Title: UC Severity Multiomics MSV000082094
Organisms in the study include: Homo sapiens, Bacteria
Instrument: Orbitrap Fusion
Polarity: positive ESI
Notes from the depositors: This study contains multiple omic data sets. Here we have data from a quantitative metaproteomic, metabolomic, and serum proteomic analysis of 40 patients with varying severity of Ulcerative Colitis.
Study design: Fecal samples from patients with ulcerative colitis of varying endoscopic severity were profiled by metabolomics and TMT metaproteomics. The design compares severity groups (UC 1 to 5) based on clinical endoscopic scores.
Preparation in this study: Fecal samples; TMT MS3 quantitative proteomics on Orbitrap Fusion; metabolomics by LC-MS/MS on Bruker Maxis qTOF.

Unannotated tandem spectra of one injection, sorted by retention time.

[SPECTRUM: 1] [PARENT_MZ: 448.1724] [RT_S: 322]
m/z	rel. int.
107.049	100.0
176.073	25.0
189.086	9.9
194.078	8.6
200.067	19.3
218.079	15.8
230.084	8.6
282.107	21.8
324.118	42.5
325.121	12.4
342.127	10.4
430.157	36.1
431.172	20.5
448.167	23.9
//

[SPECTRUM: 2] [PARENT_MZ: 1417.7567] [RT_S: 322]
m/z	rel. int.
155.068	10.2
357.275	100.0
358.283	17.3
375.286	42.1
473.252	11.2
749.562	13.8
767.568	19.9
768.578	9.4
847.541	41.4
848.539	20.8
865.545	37.8
866.546	27.5
945.506	17.2
946.504	12.1
//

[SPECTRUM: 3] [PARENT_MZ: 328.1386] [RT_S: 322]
m/z	rel. int.
109.066	4.7
109.103	5.7
119.047	11.6
123.043	58.7
125.055	4.7
135.114	5.2
147.042	100.0
148.048	6.6
155.067	5.5
173.099	5.3
187.078	9.1
196.074	5.5
240.055	5.4
268.128	5.9
//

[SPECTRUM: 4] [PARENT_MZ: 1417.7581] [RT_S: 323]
m/z	rel. int.
155.069	10.3
205.105	11.4
357.276	100.0
358.280	23.9
375.284	38.3
749.572	17.7
767.584	25.3
768.584	13.3
847.546	37.8
848.546	23.5
865.553	36.1
866.549	19.1
945.507	20.2
946.503	15.0
//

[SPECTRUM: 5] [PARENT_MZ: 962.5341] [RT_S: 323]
m/z	rel. int.
339.263	5.7
357.277	100.0
358.281	33.0
375.288	11.9
376.292	4.0
392.315	93.0
393.316	19.8
397.270	11.2
490.279	10.6
//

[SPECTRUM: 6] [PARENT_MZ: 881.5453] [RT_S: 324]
m/z	rel. int.
207.142	4.9
303.164	4.8
339.265	5.2
355.260	19.2
356.259	5.0
357.274	63.4
358.279	14.2
359.290	5.5
373.270	100.0
374.271	19.4
375.275	8.6
391.277	8.3
//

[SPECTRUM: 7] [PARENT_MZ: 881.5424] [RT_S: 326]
m/z	rel. int.
339.268	5.2
355.260	81.3
356.262	20.1
357.277	84.5
358.280	17.7
373.271	100.0
374.275	25.7
375.281	7.5
391.281	10.8
//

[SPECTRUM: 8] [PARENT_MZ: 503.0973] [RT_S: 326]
m/z	rel. int.
307.069	5.4
335.062	91.2
336.064	12.2
353.072	100.0
354.075	17.6
355.081	4.3
//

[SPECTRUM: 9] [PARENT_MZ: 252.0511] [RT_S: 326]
m/z	rel. int.
93.057	11.5
117.066	7.8
118.052	15.0
135.053	7.7
137.092	7.8
151.030	100.0
191.141	7.7
195.051	9.5
195.073	9.2
196.055	19.3
197.090	8.6
224.059	25.3
234.022	15.6
252.048	8.8
//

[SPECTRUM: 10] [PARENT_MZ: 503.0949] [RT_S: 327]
m/z	rel. int.
224.064	5.5
335.062	59.2
336.063	13.7
353.071	100.0
354.075	22.8
//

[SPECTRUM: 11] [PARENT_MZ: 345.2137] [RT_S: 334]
m/z	rel. int.
146.060	59.8
147.055	26.4
160.064	10.7
161.067	19.2
170.057	22.1
173.070	11.6
184.074	53.8
185.074	26.1
198.088	10.4
199.087	12.9
201.103	12.3
216.066	15.9
284.195	12.1
285.193	100.0
//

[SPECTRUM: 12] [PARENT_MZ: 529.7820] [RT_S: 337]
m/z	rel. int.
124.076	44.8
166.086	100.0
237.154	10.1
291.171	41.4
303.164	9.3
315.171	9.5
343.162	61.6
344.168	21.0
345.159	10.0
346.176	10.4
467.248	10.3
468.241	12.5
520.240	62.0
521.257	12.0
//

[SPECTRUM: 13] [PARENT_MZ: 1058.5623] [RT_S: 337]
m/z	rel. int.
99.044	4.1
155.069	9.3
173.078	5.0
303.174	6.1
357.272	4.6
591.319	100.0
592.321	37.2
593.327	10.1
615.316	4.1
//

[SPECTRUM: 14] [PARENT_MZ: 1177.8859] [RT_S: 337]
m/z	rel. int.
155.068	5.4
357.277	100.0
358.280	27.4
359.287	5.2
375.288	31.8
376.291	8.2
//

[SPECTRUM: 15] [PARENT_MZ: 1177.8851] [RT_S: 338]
m/z	rel. int.
141.054	4.3
155.071	17.2
173.082	4.7
191.089	5.8
199.095	4.7
205.106	6.6
281.101	4.2
357.276	100.0
358.282	29.5
373.268	4.3
375.289	27.4
376.291	9.9
767.581	5.0
//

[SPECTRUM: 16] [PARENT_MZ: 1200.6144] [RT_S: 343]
m/z	rel. int.
155.068	5.8
180.100	4.7
303.168	58.4
304.169	13.6
468.248	11.9
593.331	100.0
594.332	37.1
595.337	8.2
//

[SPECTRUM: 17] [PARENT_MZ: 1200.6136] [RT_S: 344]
m/z	rel. int.
141.055	4.4
155.068	14.2
205.105	8.9
213.107	6.8
303.168	61.4
304.176	11.6
395.182	5.0
468.248	8.8
469.238	4.1
593.333	100.0
594.337	43.5
595.333	10.9
//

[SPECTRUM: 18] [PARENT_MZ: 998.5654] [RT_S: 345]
m/z	rel. int.
155.071	39.8
173.078	9.6
205.108	14.7
303.166	7.3
492.307	100.0
493.309	36.6
494.310	9.0
510.316	96.0
511.320	38.0
528.328	39.8
529.348	7.2
532.294	10.4
608.287	14.2
960.593	6.9
//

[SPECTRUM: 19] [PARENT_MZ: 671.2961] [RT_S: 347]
m/z	rel. int.
166.086	100.0
167.093	13.4
177.053	84.4
180.102	81.8
181.104	29.4
231.065	66.6
257.080	53.2
258.083	16.4
259.094	27.2
291.171	22.0
292.171	14.1
303.167	23.0
363.125	12.5
381.134	18.6
//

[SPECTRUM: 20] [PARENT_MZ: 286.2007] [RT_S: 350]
m/z	rel. int.
115.077	80.4
116.082	6.1
135.071	54.5
136.076	7.1
143.077	51.7
159.076	16.5
171.077	46.2
173.094	14.0
201.095	100.0
202.098	14.1
//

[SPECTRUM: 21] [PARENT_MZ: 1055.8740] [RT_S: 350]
m/z	rel. int.
155.101	16.6
205.146	10.4
345.243	5.4
490.389	8.6
491.408	6.7
492.407	89.6
493.411	30.7
508.409	6.0
510.422	68.2
511.423	20.7
512.427	9.3
528.440	100.0
529.440	35.3
530.447	9.7
//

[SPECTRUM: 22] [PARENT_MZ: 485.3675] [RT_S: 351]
m/z	rel. int.
107.108	8.3
121.128	8.3
124.105	8.3
133.130	11.0
135.141	7.8
161.167	11.4
162.145	100.0
177.159	9.5
180.136	10.2
221.163	8.5
246.231	9.2
275.256	11.1
324.224	14.3
426.280	9.9
//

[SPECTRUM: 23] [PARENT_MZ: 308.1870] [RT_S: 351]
m/z	rel. int.
91.074	7.0
119.073	54.8
131.075	11.9
147.073	100.0
179.118	6.0
191.213	4.1
207.129	4.2
225.132	4.9
245.148	4.6
281.158	4.0
//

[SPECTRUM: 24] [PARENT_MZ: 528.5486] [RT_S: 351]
m/z	rel. int.
133.155	41.6
135.172	55.0
147.177	40.0
154.112	36.2
161.197	41.7
175.218	54.7
177.200	48.9
189.203	35.4
201.245	58.7
236.188	100.0
321.388	35.3
339.408	71.6
492.509	96.1
493.515	34.9
//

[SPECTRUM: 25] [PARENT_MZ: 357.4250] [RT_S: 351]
m/z	rel. int.
105.113	47.0
107.129	48.3
109.146	41.5
119.135	47.9
121.150	45.8
133.156	58.7
135.172	61.0
145.162	46.5
147.176	100.0
159.182	45.2
175.219	38.6
201.244	35.9
215.267	45.0
247.270	34.0
//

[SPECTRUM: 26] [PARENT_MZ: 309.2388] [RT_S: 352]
m/z	rel. int.
91.093	16.1
107.096	9.2
119.098	50.0
131.103	21.6
147.105	100.0
148.107	10.7
//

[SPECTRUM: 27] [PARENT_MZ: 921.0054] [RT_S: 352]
m/z	rel. int.
155.133	5.6
339.405	10.3
492.510	100.0
493.516	34.5
494.516	4.1
510.528	47.5
511.533	18.7
528.546	47.6
529.550	18.5
//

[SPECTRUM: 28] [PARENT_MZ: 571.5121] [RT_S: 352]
m/z	rel. int.
201.137	62.0
202.139	9.3
286.261	100.0
287.265	19.6
295.267	4.3
//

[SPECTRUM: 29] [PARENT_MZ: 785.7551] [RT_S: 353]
m/z	rel. int.
339.337	13.5
355.335	7.6
357.352	100.0
358.355	24.8
373.350	8.1
375.367	13.2
//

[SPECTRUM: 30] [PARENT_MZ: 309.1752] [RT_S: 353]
m/z	rel. int.
91.073	13.6
107.071	7.1
119.073	53.7
131.077	16.4
147.074	100.0
148.077	8.6
225.136	6.7
//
